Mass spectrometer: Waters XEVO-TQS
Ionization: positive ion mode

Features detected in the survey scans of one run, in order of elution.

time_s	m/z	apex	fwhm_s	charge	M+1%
413	74.062	1.3e7	16	-	-
413	84.373	1.2e7	12	-	-
413	138.553	1.1e7	10	-	-
413	116.394	1.1e7	10	-	-
413	72.076	1.1e7	8	-	-
413	145.597	1.1e7	20	-	-
413	115.946	1.1e7	18	-	-
413	88.151	1.1e7	35	-	-
413	155.588	1.0e7	33	-	-
413	72.204	1.0e7	22	-	-
413	158.854	1.0e7	29	-	-
413	72.140	9.8e6	35	-	-
413	141.307	9.7e6	41	-	-
413	171.341	9.7e6	98	-	-
413	146.686	9.5e6	77	-	-
413	156.996	9.5e6	47	-	-
413	130.484	9.4e6	12	-	-
413	171.277	9.4e6	27	-	-
413	134.006	9.3e6	12	-	-
413	125.104	9.3e6	24	-	-
415	60.420	2.0e7	12	-	-
415	61.381	1.8e7	12	-	-
415	120.557	1.6e7	12	-	-
415	161.607	1.4e7	16	-	-
415	59.459	1.2e7	8	-	-
415	160.455	1.2e7	8	-	-
415	158.405	1.2e7	77	-	-
415	120.813	1.2e7	71	-	-
415	120.749	1.2e7	24	-	-
415	82.772	1.1e7	18	-	-
415	138.873	1.1e7	196	-	-
415	139.001	1.1e7	118	-	-
415	59.267	1.1e7	10	-	-
415	113.448	1.1e7	8	-	-
415	71.884	1.1e7	14	-	-
415	146.750	1.1e7	110	-	-
415	118.060	1.1e7	120	-	-
415	159.110	1.1e7	27	-	-
415	71.948	1.0e7	18	-	-
415	116.266	9.9e6	22	-	-
415	142.075	9.7e6	49	-	-
415	146.110	9.5e6	31	-	-
415	141.435	9.3e6	14	-	-
415	102.113	9.3e6	20	-	-
415	158.918	8.9e6	22	-	-
415	160.327	8.9e6	35	-	-
415	143.356	8.8e6	22	-	-
415	144.124	8.7e6	12	-	-
415	159.558	8.6e6	27	-	-
415	134.967	8.2e6	20	-	-
415	137.016	8.2e6	24	-	-
417	55.745	1.7e7	10	-	-
417	56.193	1.4e7	12	-	-
417	55.681	1.4e7	10	-	-
417	97.438	1.3e7	8	-	-
417	144.316	1.2e7	20	-	-
417	118.252	1.2e7	37	-	-
417	116.458	1.2e7	14	-	-
417	157.637	1.2e7	155	-	-
417	55.616	1.2e7	10	-	-
417	129.779	1.2e7	167	-	-
417	83.284	1.2e7	37	-	-
417	131.444	1.1e7	37	-	-
417	147.390	1.1e7	22	-	-
417	171.213	1.1e7	22	-	-
417	83.348	1.1e7	8	-	-
417	73.677	9.9e6	10	-	-
417	219.305	9.9e6	108	-	-
417	126.833	9.8e6	35	-	-
417	95.068	9.4e6	20	-	-
417	114.281	9.3e6	37	-	-
417	101.857	9.1e6	29	-	-
417	155.267	9.0e6	16	-	-
417	141.883	8.9e6	16	-	-
417	101.985	8.8e6	24	-	-
417	132.021	8.4e6	22	-	-
419	55.809	1.9e7	12	-	-
419	129.203	1.4e7	135	-	-
419	88.023	1.1e7	33	-	-
419	176.721	1.1e7	31	-	-
419	83.668	1.0e7	16	-	-
419	156.420	1.0e7	16	-	-
419	219.369	9.5e6	31	-	-
419	132.149	8.9e6	24	-	-
419	102.241	8.2e6	18	-	-
423	278.538	8.5e6	10	-	-
425	218.921	7.9e6	8	-	-
433	159.302	9.4e6	20	-	-
435	60.484	1.8e7	14	-	-
435	56.257	1.5e7	10	-	-
435	120.557	1.5e7	33	-	-
435	138.553	1.3e7	10	-	-
435	59.395	1.3e7	10	-	-
435	87.511	1.3e7	8	-	-
435	160.134	1.3e7	177	-	-
435	160.455	1.2e7	12	-	-
435	97.438	1.2e7	8	-	-
435	55.552	1.2e7	8	-	-
435	85.077	1.2e7	12	-	-
435	84.821	1.1e7	39	-	-
435	174.159	1.0e7	110	-	-
435	174.031	9.8e6	33	-	-
435	130.420	9.8e6	10	-	-
435	117.931	9.7e6	35	-	-
435	98.398	9.7e6	14	-	-
435	157.573	9.6e6	16	-	-
435	118.316	9.6e6	31	-	-
435	160.006	9.5e6	112	-	-
435	142.203	9.4e6	24	-	-
435	156.420	9.4e6	10	-	-
435	99.935	9.2e6	53	-	-
435	170.829	8.6e6	43	-	-
435	158.790	8.4e6	18	-	-
437	138.489	1.9e7	18	-	-
437	55.937	1.6e7	18	-	-
437	59.459	1.3e7	8	-	-
437	155.652	1.2e7	198	-	-
437	113.448	1.2e7	14	-	-
437	88.023	1.1e7	39	-	-
437	129.331	1.1e7	104	-	-
437	84.373	1.1e7	10	-	-
437	115.178	1.0e7	137	-	-
437	121.262	1.0e7	51	-	-
437	147.390	1.0e7	18	-	-
437	99.807	1.0e7	37	-	-
437	117.611	9.9e6	29	-	-
437	132.085	9.9e6	24	-	-
437	74.254	9.9e6	14	-	-
437	146.238	9.7e6	31	-	-
437	141.050	9.6e6	53	-	-
437	112.040	9.6e6	27	-	-
437	112.360	9.4e6	14	-	-
437	99.359	9.3e6	20	-	-
437	82.131	9.2e6	12	-	-
437	161.735	9.2e6	14	-	-
437	103.074	9.0e6	29	-	-
437	114.217	9.0e6	27	-	-
437	137.208	8.9e6	16	-	-
437	137.080	8.8e6	18	-	-
437	124.912	8.8e6	20	-	-
437	143.356	8.5e6	10	-	-
439	56.193	1.6e7	12	-	-
439	55.745	1.5e7	10	-	-
439	61.381	1.5e7	10	-	-
439	85.141	1.4e7	61	-	-
439	131.444	1.4e7	16	-	-
439	126.193	1.3e7	206	-	-
439	171.149	1.3e7	438	-	-
439	97.694	1.3e7	235	-	-
439	56.321	1.3e7	8	-	-
439	73.934	1.2e7	128	-	-
439	72.012	1.2e7	16	-	-
439	145.533	1.2e7	37	-	-
439	115.050	1.2e7	61	-	-
439	129.075	1.2e7	404	-	-
439	160.070	1.2e7	65	-	-
439	162.568	1.1e7	41	-	-
439	128.498	1.1e7	10	-	-
439	144.509	1.1e7	45	-	-
439	59.331	1.1e7	8	-	-
439	82.836	1.1e7	39	-	-
439	129.715	1.0e7	59	-	-
439	125.809	1.0e7	80	-	-
439	112.296	1.0e7	67	-	-
439	58.819	1.0e7	8	-	-
439	142.972	1.0e7	61	-	-
439	144.252	1.0e7	20	-	-
439	98.655	9.8e6	35	-	-
439	145.982	9.0e6	41	-	-
439	135.223	9.0e6	16	-	-
439	114.153	8.8e6	33	-	-
439	102.049	8.7e6	27	-	-
439	124.848	8.4e6	29	-	-
439	161.671	8.4e6	16	-	-
441	141.243	1.2e7	8	-	-
441	143.228	1.1e7	63	-	-
441	219.113	1.1e7	33	-	-
441	115.242	9.8e6	18	-	-
441	176.656	9.2e6	31	-	-
441	132.597	8.8e6	18	-	-
448	278.538	1.0e7	8	-	-
448	218.921	8.3e6	8	-	-
450	191.898	7.7e6	8	-	-
450	280.010	6.6e6	10	-	-
456	192.090	9.6e6	31	-	-
456	117.995	9.2e6	27	-	-
456	173.967	9.1e6	33	-	-
458	61.381	1.6e7	10	-	-
458	56.257	1.5e7	14	-	-
458	128.498	1.2e7	8	-	-
458	160.455	1.2e7	10	-	-
458	143.100	1.2e7	218	-	-
458	171.213	1.1e7	49	-	-
458	97.438	1.1e7	10	-	-
458	83.348	1.0e7	8	-	-
458	58.947	1.0e7	8	-	-
458	127.218	9.9e6	39	-	-
458	120.685	9.8e6	27	-	-
458	147.326	9.7e6	92	-	-
458	72.012	9.6e6	12	-	-
